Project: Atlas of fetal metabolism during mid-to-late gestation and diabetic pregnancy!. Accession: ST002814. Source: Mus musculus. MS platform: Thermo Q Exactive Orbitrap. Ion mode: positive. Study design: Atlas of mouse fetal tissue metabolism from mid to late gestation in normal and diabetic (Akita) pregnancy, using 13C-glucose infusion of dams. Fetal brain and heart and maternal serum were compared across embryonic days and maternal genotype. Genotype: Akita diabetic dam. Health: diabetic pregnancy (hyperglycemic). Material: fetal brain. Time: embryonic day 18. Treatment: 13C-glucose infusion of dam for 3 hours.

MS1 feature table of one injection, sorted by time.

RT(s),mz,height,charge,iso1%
1177,175.0963,4.8e3,-,-
1181,212.0120,4.0e4,-,-
1181,297.9595,3.5e4,-,-
1181,300.9225,1.4e4,-,-
1181,202.0683,1.2e4,-,-
1181,118.0523,5.2e3,-,-
1181,191.0938,5.0e3,-,-
1181,177.0857,4.9e3,-,-
1181,116.1072,4.2e3,-,-
1188,159.1014,5.1e3,-,-
1188,192.1594,4.3e3,-,-
1188,334.9603,4.1e3,-,-
1191,538.8386,7.4e3,-,-
1191,223.9798,6.3e3,-,-
1191,89.0714,5.6e3,-,-
1191,95.0608,5.0e3,-,-
1195,72.0814,2.7e4,-,-
1195,200.2007,4.5e3,-,-
1195,122.0965,4.2e3,-,-
1198,90.1111,5.3e3,-,-
1198,201.1483,3.8e3,-,-
1201,212.1168,1.0e4,-,-
1201,193.1432,4.0e3,-,-
1205,260.9116,5.0e3,-,-
1208,445.0544,4.1e3,-,-
1212,212.1782,3.0e4,-,-
1212,217.9496,7.9e3,-,-
1212,316.9905,4.5e3,-,-
1215,218.9839,6.7e3,-,-
1215,134.0810,5.0e3,-,-
1215,367.9106,4.8e3,-,-
1215,216.1956,4.5e3,-,-
1215,212.9855,4.1e3,-,-
1218,212.1208,4.3e3,-,-
1218,205.1433,3.9e3,-,-
1222,268.1033,4.5e3,-,-
1222,121.9732,4.2e3,-,-
1225,212.0138,4.0e4,-,-
1225,212.1354,1.1e4,-,-
1225,102.0133,8.7e3,-,-
1229,437.8974,7.3e3,-,-
1229,191.1730,4.4e3,-,-
1229,91.0542,4.1e3,-,-
1229,118.1203,4.0e3,-,-
1232,277.9690,5.3e3,-,-
1232,149.0688,4.8e3,-,-
1232,201.1233,4.5e3,-,-
1232,170.1538,4.3e3,-,-
1235,212.1300,4.0e4,-,-
1235,178.1516,6.9e3,-,-
1235,198.9616,6.3e3,-,-
1235,191.1933,5.2e3,-,-
1235,191.2337,4.9e3,-,-
1235,149.1647,4.5e3,-,-
1239,89.1078,1.1e5,-,-
1239,273.9595,6.5e4,-,-
1239,198.0007,4.2e4,-,-
1239,212.0587,3.0e4,-,-
1239,156.0025,1.6e4,-,-
1239,352.9200,4.5e3,-,-
1242,129.1274,1.5e4,-,-
1242,257.9669,8.6e3,-,-
1242,335.9062,6.1e3,-,-
1242,170.1254,5.6e3,-,-
1242,122.9699,4.6e3,-,-
1242,196.0392,4.4e3,-,-
1242,348.9780,3.8e3,-,-
1246,120.0237,1.7e4,-,-
1246,101.0600,7.2e3,-,-
1246,288.1951,4.6e3,-,-
1249,155.9900,9.3e3,-,-
1249,153.9576,5.2e3,-,-
1249,226.0973,5.2e3,-,-
1249,211.1691,4.8e3,-,-
1249,117.1388,4.6e3,-,-
1249,137.0248,4.5e3,-,-
1249,296.0507,4.0e3,-,-
1252,133.0971,1.5e4,-,-
1252,187.0963,5.0e3,-,-
1252,89.0602,4.6e3,-,-
1256,245.0195,7.5e3,-,-
1256,140.0211,7.2e3,-,-
1256,198.0164,5.4e3,-,-
1256,95.0608,4.4e3,-,-
1259,212.1362,1.4e4,-,-
1259,212.0533,1.2e4,-,-
1259,124.0412,9.7e3,-,-
1259,199.0140,4.8e3,-,-
1259,212.9855,4.4e3,-,-
1263,174.0131,9.1e3,-,-
1263,259.9623,6.5e3,-,-
1263,118.0057,5.6e3,-,-
1263,200.2009,4.3e3,-,-
1266,274.9434,2.1e4,-,-
1266,215.9733,1.5e4,-,-
1270,196.9667,1.3e4,-,-
1270,187.1519,5.8e3,-,-
1270,419.8918,4.4e3,-,-
1270,308.9990,4.3e3,-,-
1273,269.0040,1.9e4,-,-
